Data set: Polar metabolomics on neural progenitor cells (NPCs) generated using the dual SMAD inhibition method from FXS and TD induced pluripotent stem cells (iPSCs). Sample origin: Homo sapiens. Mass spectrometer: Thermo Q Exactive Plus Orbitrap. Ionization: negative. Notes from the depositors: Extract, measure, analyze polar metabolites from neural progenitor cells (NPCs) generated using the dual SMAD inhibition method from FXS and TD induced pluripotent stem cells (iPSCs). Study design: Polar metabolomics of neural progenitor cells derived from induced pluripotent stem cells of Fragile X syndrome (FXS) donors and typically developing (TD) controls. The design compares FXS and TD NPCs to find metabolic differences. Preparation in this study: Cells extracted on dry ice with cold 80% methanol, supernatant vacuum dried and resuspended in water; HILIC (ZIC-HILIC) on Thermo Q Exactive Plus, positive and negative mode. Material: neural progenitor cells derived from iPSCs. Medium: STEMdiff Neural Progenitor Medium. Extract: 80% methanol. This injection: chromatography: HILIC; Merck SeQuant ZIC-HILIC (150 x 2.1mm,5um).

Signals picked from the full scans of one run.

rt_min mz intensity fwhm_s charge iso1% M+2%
6.38 147.067 2.3e6 41 1 9 10
6.38 189.077 1.8e6 41 1 13 -
6.38 198.078 1.6e6 28 1 10 -
6.38 172.062 1.6e6 28 - - -
6.38 187.062 1.6e6 7 - - -
6.38 86.023 1.5e6 73 - - -
6.38 138.066 1.5e6 44 - - -
6.38 160.051 1.4e6 7 - - -
6.38 202.073 1.4e6 28 1 10 -
6.41 116.070 6.5e6 13 1 5 -
6.41 129.018 4.0e6 40 1 6 -
6.48 91.029 5.1e6 6 - - -
6.57 91.029 4.5e6 6 - - -
6.67 114.055 1.4e7 14 1 6 -
6.67 120.055 2.7e6 16 - - -
6.72 94.979 7.7e6 144 - - -
6.72 123.044 2.2e6 147 - - -
6.74 91.029 4.3e6 10 - - -
6.74 81.044 2.1e6 44 1 4 -
6.74 202.048 1.5e6 16 - - -
6.76 180.066 8.6e6 13 1 10 -
6.77 383.123 1.4e6 10 1 18 3
6.83 91.029 4.1e6 6 - - -
6.86 89.023 8.4e6 9 - - -
6.88 105.045 2.3e6 7 - - -
6.93 172.957 1.7e6 68 - - -
6.98 93.033 2.3e6 106 - - -
7.00 106.040 3.7e7 7 - - -
7.00 120.055 3.4e6 27 - - -
7.00 105.045 3.2e6 20 - - -
7.05 132.056 5.7e6 37 - - -
7.05 91.029 3.8e6 13 - - -
7.17 111.019 1.5e6 23 - - -
7.17 287.052 1.7e6 15 1 13 2
7.19 323.079 2.3e6 10 1 12 3
7.21 135.029 3.2e7 14 1 4 -
7.29 173.008 2.2e6 7 - - -
7.33 91.029 2.7e6 6 - - -
7.36 270.946 1.5e6 8 1 7 94
7.38 245.043 4.3e6 10 1 6 2
7.39 378.098 1.5e6 6 1 16 -
7.41 165.039 3.8e6 19 1 5 -
7.41 129.018 2.7e6 9 - - -
7.41 80.915 1.6e6 14 - - -
7.43 181.071 4.6e6 13 1 9 -
7.43 210.931 3.2e6 13 - - -
7.43 239.003 1.9e6 7 1 4 3
7.45 217.048 2.0e7 11 1 7 34
7.45 208.934 7.7e6 11 - - -
7.45 286.912 2.6e6 23 - - -
7.45 363.023 1.7e6 8 1 14 6
7.46 285.046 9.7e6 9 1 5 4
7.46 284.049 2.1e6 9 - - -
7.50 106.040 2.3e7 26 - - -
7.50 130.888 1.2e7 20 - - -
7.50 128.891 1.0e7 20 1 12 -
7.50 92.927 8.6e6 23 - - -
7.50 132.885 4.5e6 20 - - -
7.50 134.035 2.3e6 14 - - -
7.50 96.921 1.3e6 20 - - -
7.52 94.924 6.2e6 23 - - -
7.52 320.092 1.3e6 9 1 12 5
7.53 312.909 3.4e6 20 1 26 42
7.55 330.919 3.5e6 20 1 26 44
7.55 276.932 1.5e6 20 - - -
7.57 258.921 2.3e6 19 - - -
7.60 198.954 4.0e6 17 - - -
7.60 252.941 1.6e6 17 - - -
7.62 290.088 1.8e6 10 1 13 -
7.67 176.056 4.4e6 11 1 7 -
7.69 87.007 1.6e6 21 - - -
7.74 96.968 1.7e7 24 1 1 37
7.74 89.023 1.4e7 21 - - -
7.74 378.098 5.8e6 6 1 15 4
7.74 232.924 2.2e6 22 - - -
7.74 282.034 1.5e6 7 - - -
7.74 319.006 6.7e6 6 1 16 36
7.74 308.099 6.4e6 7 1 12 2
7.74 283.030 5.4e6 7 1 5 3
7.74 361.007 2.4e6 5 1 12 5
7.74 318.010 1.7e6 6 - - -
7.76 215.032 1.5e8 7 1 6 35
7.76 118.050 1.8e7 4 1 5 -
7.76 275.054 4.0e6 17 - - -
7.76 277.051 1.4e6 16 - - -
7.79 226.996 5.9e7 7 1 7 34
7.79 173.008 7.6e6 23 1 6 -
7.79 142.997 6.7e6 38 1 7 -
7.79 99.007 5.2e6 10 1 4 -
7.79 129.018 4.8e6 11 1 5 -
7.79 226.012 4.7e6 6 1 8 32
7.79 208.985 4.1e6 23 1 6 33
7.79 191.019 3.8e6 44 1 7 -
7.79 111.007 3.1e6 24 1 5 -
7.79 117.018 2.3e6 34 - - -
7.79 112.987 1.6e6 11 - - -
7.86 195.050 3.5e7 13 1 7 1
7.86 89.023 1.4e7 10 - - -
7.86 118.050 7.7e6 10 - - -
7.86 383.100 2.1e6 10 1 14 3
7.90 165.039 3.5e6 16 1 6 -
7.93 88.039 1.2e7 7 - - -
7.93 130.061 3.6e6 11 - - -
7.95 109.039 6.6e6 13 - - -
7.95 83.024 5.5e6 13 - - -
7.95 171.005 2.6e6 11 - - -
7.95 82.028 2.5e6 14 - - -
7.95 81.044 1.6e6 14 - - -
7.95 318.096 1.4e6 10 1 11 2
7.97 106.040 2.2e7 8 - - -
7.97 107.035 9.1e6 13 1 5 -
7.97 145.051 4.8e6 11 - - -
7.97 122.035 2.3e6 13 - - -
7.97 93.033 2.2e6 17 - - -
7.97 121.051 2.0e6 13 - - -
7.97 105.045 1.6e6 13 - - -
8.00 367.105 4.4e6 22 1 13 4
8.07 176.056 9.0e6 11 1 8 -
8.07 158.045 5.5e6 11 1 7 -
8.07 147.029 1.8e6 32 - - -
8.09 307.115 2.5e6 9 1 11 3
8.12 325.125 2.1e6 7 1 12 3
8.14 87.007 5.0e6 11 - - -
8.16 145.061 1.7e8 7 - - -
8.16 128.034 1.4e7 35 - - -
8.16 173.008 4.6e6 11 - - -
8.16 363.074 3.2e6 7 1 14 3
8.16 319.078 2.5e6 10 1 11 2
8.16 313.113 2.4e6 11 1 11 1
8.16 121.028 2.3e6 51 - - -
8.16 218.067 2.2e6 11 - - -
8.16 337.089 1.5e6 8 1 12 2
8.19 89.023 7.0e6 6 - - -
8.19 174.016 5.1e6 14 - - -
8.19 124.006 4.7e6 11 - - -
8.19 662.103 4.1e6 10 1 24 5
8.19 165.018 1.8e6 11 - - -
8.21 127.050 1.3e7 8 1 5 -
8.21 146.064 1.0e7 8 1 8 -
8.21 540.054 7.1e6 12 1 18 -
8.21 91.029 3.9e6 6 - - -
8.21 129.018 2.7e6 15 1 5 -
8.21 146.058 1.5e6 13 - - -
8.23 106.040 2.7e7 6 - - -
8.23 109.039 7.6e6 7 1 8 -
8.23 132.056 6.7e6 28 - - -
8.23 148.050 3.4e6 4 - - -
8.23 122.035 3.3e6 6 - - -
8.23 131.035 2.9e6 7 - - -
8.23 134.035 2.7e6 6 - - -
8.23 136.050 2.6e6 6 - - -
8.23 163.062 2.6e6 6 - - -
8.23 121.051 2.4e6 7 - - -
8.23 171.067 2.3e6 6 - - -
8.23 159.067 2.0e6 7 - - -
8.23 130.040 1.9e6 6 - - -
8.23 107.024 1.9e6 6 - - -
8.23 186.078 1.8e6 7 - - -
8.23 123.055 1.6e6 8 - - -
8.23 125.034 1.6e6 8 - - -
8.23 150.066 1.6e6 21 - - -
8.23 189.077 1.5e6 6 - - -
8.23 124.050 1.4e6 7 - - -
8.23 187.062 1.3e6 4 - - -
8.26 175.024 3.8e8 13 1 7 1
8.26 87.007 9.1e6 7 1 3 -
8.26 375.037 2.1e6 12 1 15 -
8.26 189.003 1.9e6 10 - - -
8.26 365.036 1.4e6 10 1 13 8
8.26 359.043 3.3e7 10 1 14 3
8.26 358.047 8.1e6 10 - - -
8.28 115.002 1.1e7 13 1 4 -
8.28 351.057 8.7e6 8 1 14 3
8.28 89.023 7.1e6 20 - - -
8.28 93.033 2.2e6 14 - - -
8.28 343.076 1.3e6 11 1 13 -
8.28 373.039 2.2e6 7 - - -
8.30 379.069 2.0e6 8 1 14 4
8.33 175.033 1.5e6 7 - - -
8.35 131.045 5.6e6 10 1 4 -
8.37 93.033 2.3e6 6 - - -
8.40 161.045 1.8e7 10 1 7 1
8.42 188.056 1.6e7 10 1 7 -
8.42 231.062 1.5e6 8 1 11 -
8.44 328.058 2.6e6 15 - - -
8.47 107.035 1.2e7 17 - - -
8.47 261.073 1.9e6 10 1 13 -
8.49 91.029 3.0e6 7 - - -
8.50 635.144 2.9e6 10 - - -
8.51 613.161 2.4e6 8 1 24 10
8.51 102.055 2.0e6 7 - - -
8.51 152.534 1.4e6 13 2 10 -
8.54 306.077 1.5e8 11 1 10 4
8.54 272.089 2.3e6 11 - - -
8.56 109.039 8.7e6 7 - - -
8.56 83.024 7.6e6 6 1 3 -
8.56 145.051 6.4e6 20 - - -
8.56 74.023 5.0e6 7 1 3 -
8.56 91.029 4.3e6 6 - - -
8.56 148.051 3.0e6 17 1 8 -
8.56 92.024 2.9e6 20 - - -
8.56 136.050 2.9e6 17 - - -
8.56 82.028 2.9e6 10 - - -
8.56 134.035 2.7e6 7 - - -
8.56 157.051 2.4e6 21 - - -
8.56 81.044 2.1e6 86 - - -
8.56 108.019 2.0e6 10 - - -
8.56 175.062 1.9e6 17 - - -
8.59 152.001 6.7e6 10 1 3 4
8.59 114.018 3.6e6 6 - - -
8.61 128.034 1.8e7 14 1 5 -
8.61 102.055 1.1e7 8 1 5 -
8.61 107.035 9.5e6 6 - - -
8.61 88.039 9.0e6 10 - - -
8.61 94.979 7.0e6 24 - - -
8.61 112.039 1.7e6 6 - - -
8.63 146.045 1.2e8 11 1 6 -
8.63 174.032 2.7e6 7 - - -
8.66 96.968 2.1e7 6 - - -
8.66 214.048 8.1e6 11 1 5 -
8.66 156.029 3.1e6 7 - - -
8.68 174.040 4.5e8 14 1 7 1
8.68 130.050 2.2e7 14 1 5 -
8.68 95.960 2.0e6 6 - - -
8.68 175.037 1.6e6 14 - - -
8.70 102.055 7.0e6 6 - - -
8.70 114.018 6.1e6 7 - - -
8.73 106.040 3.7e7 11 - - -
8.73 96.968 3.1e7 4 - - -
8.73 107.035 1.8e7 18 1 4 -
8.73 145.051 9.0e6 18 - - -
8.73 131.035 4.9e6 18 - - -
8.73 89.023 4.6e6 4 - - -
8.73 122.035 3.7e6 10 - - -
8.73 130.040 3.5e6 7 - - -
8.73 157.051 3.3e6 18 - - -
8.73 120.055 3.2e6 18 1 5 -
8.73 121.051 3.2e6 4 - - -
8.73 134.035 3.1e6 18 - - -
8.73 186.078 2.6e6 18 - - -
8.73 152.011 2.5e6 13 - - -
8.73 93.033 2.1e6 6 - - -
8.73 174.034 2.0e6 8 - - -
8.73 172.062 1.7e6 17 - - -
8.73 90.008 1.6e6 6 - - -
8.73 187.062 1.6e6 18 - - -
8.73 93.008 1.6e6 18 - - -
8.73 160.051 1.5e6 16 - - -
8.73 198.078 1.5e6 18 - - -
8.73 144.056 1.4e6 18 - - -
8.73 146.035 1.4e6 17 - - -
8.73 173.046 1.3e6 18 - - -
8.73 244.059 1.8e7 12 1 8 -
8.73 280.036 1.9e6 10 1 8 2
8.75 182.058 2.4e7 13 1 6 5
8.75 78.958 1.5e7 8 - - -
8.75 122.984 3.3e6 13 - - -
8.75 168.042 2.7e6 13 - - -
8.80 89.023 6.2e6 47 - - -
8.80 115.002 2.4e6 8 - - -
8.84 88.039 9.6e6 11 - - -
8.87 132.029 6.6e7 11 1 4 -
8.91 94.979 7.3e6 52 - - -
8.91 194.012 5.5e6 10 1 5 4
8.91 83.024 5.2e6 23 1 4 -
8.91 91.029 3.7e6 11 - - -
8.91 121.051 2.4e6 28 1 6 -
8.91 82.028 2.1e6 26 - - -
8.91 124.050 1.4e6 28 - - -
9.01 426.023 3.3e6 10 1 11 -
9.03 91.029 2.5e6 10 - - -
9.03 429.058 1.8e6 9 1 14 3
9.03 136.050 1.7e6 20 - - -
9.06 210.028 6.5e6 10 1 4 2
9.06 78.958 5.8e6 7 - - -
9.06 175.024 3.1e6 17 1 9 -
9.06 112.039 2.9e6 21 - - -
9.10 606.075 4.1e7 10 1 20 5
9.10 117.018 3.0e6 11 1 5 -
9.10 129.018 2.8e6 11 - - -
9.13 147.029 5.6e6 11 - - -
9.13 302.534 2.2e6 11 2 20 -
9.15 168.990 3.8e6 11 1 5 3
9.15 338.989 2.0e6 7 1 7 -
9.15 379.028 1.6e6 8 - - -
9.17 106.040 1.5e7 9 - - -
9.17 361.018 3.1e6 9 1 11 3
9.22 191.019 8.6e6 16 1 7 1
9.22 174.040 4.1e6 14 - - -
9.22 209.030 2.2e6 17 1 9 -
9.25 147.029 6.6e6 11 1 6 -
9.25 129.018 5.1e6 13 1 6 -
9.25 87.007 4.3e6 23 1 4 -
9.29 78.958 1.3e7 4 - - -
9.29 83.024 4.5e6 7 - - -
9.29 91.029 3.4e6 11 - - -
9.32 145.013 7.6e6 9 1 5 -
9.32 101.023 3.9e6 10 1 6 -
9.32 281.031 7.3e6 7 1 5 1
9.34 96.968 1.7e7 4 - - -
9.36 140.011 7.5e7 11 1 2 1
9.39 91.029 3.6e6 8 - - -
9.39 131.035 3.3e6 13 - - -
9.39 122.035 2.8e6 18 - - -
9.41 237.988 1.6e7 8 1 2 2
9.41 219.978 1.8e6 11 1 5 -
9.46 96.968 3.7e8 7 1 0 -
9.46 158.924 8.6e6 7 - - -
9.46 82.028 2.4e6 21 - - -
9.46 93.033 2.3e6 21 - - -
9.46 174.946 1.4e6 14 - - -
9.46 94.003 1.3e6 8 - - -
9.48 194.946 2.3e8 11 1 0 2
9.48 176.935 1.6e8 7 1 0 2
9.48 78.958 1.4e8 11 1 0 1
9.48 216.928 1.6e6 30 - - -
9.48 390.901 1.4e6 17 - - -
9.48 93.008 1.3e6 21 - - -
9.48 457.888 1.3e6 11 1 7 -
9.51 106.040 3.1e7 16 1 6 -
9.51 292.924 2.0e7 12 1 1 3
9.51 107.035 1.5e7 17 - - -
9.51 118.040 2.8e6 26 - - -
9.51 134.035 2.8e6 21 - - -
9.51 120.055 2.7e6 18 - - -
9.51 130.040 2.7e6 24 - - -
9.53 96.968 3.7e8 9 - - -
9.53 78.958 1.4e8 11 1 0 -
9.53 334.880 2.5e6 30 - - -
9.53 398.886 1.3e6 15 - - -
9.55 414.846 1.8e7 14 1 5 2
9.55 512.823 6.8e6 14 - - -
9.58 259.022 3.1e6 16 - - -
9.58 96.965 1.7e6 6 - - -
9.60 123.044 2.5e6 220 - - -
9.62 115.002 1.4e7 11 1 5 1
9.62 89.023 5.8e6 9 1 4 -
9.63 275.022 3.1e6 7 1 9 2
9.65 133.013 1.4e8 11 1 5 1
9.65 179.055 1.4e7 11 1 6 1
9.67 78.958 5.1e7 7 - - -
9.67 238.977 2.5e6 10 1 6 3
9.67 314.906 1.9e6 26 - - -
9.68 221.060 6.2e6 12 1 8 5
9.69 96.968 1.0e8 6 - - -
9.69 168.990 4.4e6 11 - - -
9.69 121.028 1.9e6 135 1 7 -
9.75 445.053 3.6e6 10 1 12 3
9.79 96.968 6.6e7 10 - - -
9.79 289.033 2.0e6 11 1 8 -
9.84 78.958 1.9e7 14 - - -
9.86 135.029 2.7e7 7 - - -
9.86 107.035 9.7e6 9 - - -
9.89 423.023 2.8e6 10 1 14 3
9.91 207.014 7.4e6 14 1 7 2
9.93 505.989 3.2e7 13 1 12 3
9.93 96.968 2.6e7 6 - - -
9.93 263.475 3.2e6 10 2 24 -
9.93 426.023 1.9e6 10 1 12 3
9.93 136.032 1.6e6 16 - - -
9.94 527.958 5.3e6 11 1 25 15
9.96 565.048 3.1e7 11 1 18 5
9.96 106.040 2.5e7 6 - - -
9.98 402.995 3.0e6 14 1 10 3
10.00 107.035 1.6e7 9 1 4 -
10.00 109.039 1.2e7 20 - - -
10.00 83.024 1.1e7 9 1 4 -
10.00 91.029 5.9e6 20 1 6 -
10.00 122.035 5.1e6 9 - - -
10.00 136.050 4.7e6 9 1 7 -
10.00 92.024 4.3e6 14 - - -
10.00 89.023 4.0e6 161 - - -
10.00 163.062 3.7e6 19 1 10 -
10.00 82.028 3.6e6 21 - - -
10.00 121.051 3.6e6 16 - - -
10.00 107.024 3.2e6 13 - - -
10.00 108.019 2.8e6 9 - - -
10.00 81.044 2.7e6 20 - - -
10.00 82.040 2.5e6 4 - - -
10.00 95.024 2.5e6 9 - - -
10.00 110.035 2.4e6 13 - - -
10.00 124.050 2.4e6 20 - - -
10.00 93.008 2.3e6 7 - - -
10.00 121.039 2.3e6 20 - - -
10.00 123.055 2.3e6 48 - - -
10.00 111.019 1.8e6 9 - - -
10.00 99.019 1.8e6 19 - - -
10.00 125.034 1.7e6 20 - - -
10.00 94.003 1.7e6 7 - - -
10.00 189.077 1.7e6 19 - - -
10.00 161.046 1.6e6 9 - - -
10.00 97.039 1.5e6 9 - - -
10.00 111.055 1.5e6 20 - - -
10.00 152.045 1.4e6 7 - - -
10.00 86.023 1.4e6 24 - - -
10.07 78.958 8.4e6 13 - - -
10.07 254.913 1.7e6 33 - - -
10.17 259.022 4.6e6 10 1 8 2
10.19 106.040 3.2e7 14 - - -
10.19 107.035 1.4e7 10 - - -
